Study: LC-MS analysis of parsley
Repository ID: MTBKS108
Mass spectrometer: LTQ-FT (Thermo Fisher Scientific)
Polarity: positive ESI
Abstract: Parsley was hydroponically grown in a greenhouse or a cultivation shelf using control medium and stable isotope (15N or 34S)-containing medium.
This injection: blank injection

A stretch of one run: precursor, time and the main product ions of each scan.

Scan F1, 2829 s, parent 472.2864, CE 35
strong (>30%): 177.0493 199.2411 221.0374 431.0414 450.1968 454.1033
medium (5-30%): 243.0380 406.1853 426.1461 449.4672

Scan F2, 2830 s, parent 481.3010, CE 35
strong (>30%): 221.2070 243.1239 265.0806 286.9950 428.3741 439.9052 450.0805 450.8659 458.7834 472.2305

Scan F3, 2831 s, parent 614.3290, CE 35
strong (>30%): 557.9008 567.5147 568.2302 571.2525 572.2960 578.0237 580.5775 592.7166 596.1831
medium (5-30%): 551.8273

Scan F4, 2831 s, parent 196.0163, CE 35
strong (>30%): 137.9528 154.9439
medium (5-30%): 139.0344 178.0958
weak (<5%): 89.0022 110.9910 133.0774 151.9481 167.9488 179.2098

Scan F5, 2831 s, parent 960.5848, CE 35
strong (>30%): 943.1006
medium (5-30%): 573.3508 679.2028 832.2024 878.4425 895.1827 897.7325 899.8315 929.1406 943.7444

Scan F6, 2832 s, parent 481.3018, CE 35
strong (>30%): 221.0732 243.0261 463.0806 472.2752
medium (5-30%): 207.8355 251.9070 265.3056 353.2682 428.3094 439.9686

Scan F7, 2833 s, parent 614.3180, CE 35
strong (>30%): 271.2486 549.5557 550.5256 568.5881 570.4783 592.9086 596.3343 598.8596
medium (5-30%): 402.8496 524.5556

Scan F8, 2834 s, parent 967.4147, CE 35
strong (>30%): 826.1413 888.9495 920.9200 928.9199 930.6904 948.8366 949.6834 951.9312
medium (5-30%): 546.7021 871.0012

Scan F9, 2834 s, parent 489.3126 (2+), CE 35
strong (>30%): 472.4335 480.9419
medium (5-30%): 229.5652 251.3711 295.3781 317.5497 437.0726 447.1380 471.7366 696.3622

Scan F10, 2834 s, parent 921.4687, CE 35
strong (>30%): 678.0895 790.3146 874.5247 881.5367 885.3335 903.0688 903.9615
medium (5-30%): 528.4194 769.9505 797.7225

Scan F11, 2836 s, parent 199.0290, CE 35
strong (>30%): 157.9256
medium (5-30%): 69.0458 81.0812 83.0531 92.9888 94.9833 97.0471 107.0659 111.0592 121.0649

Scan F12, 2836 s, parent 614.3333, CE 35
strong (>30%): 567.8561 573.0240 596.0067
medium (5-30%): 463.4323 545.9957 547.4208 570.9844 577.6699 584.1865 586.8148
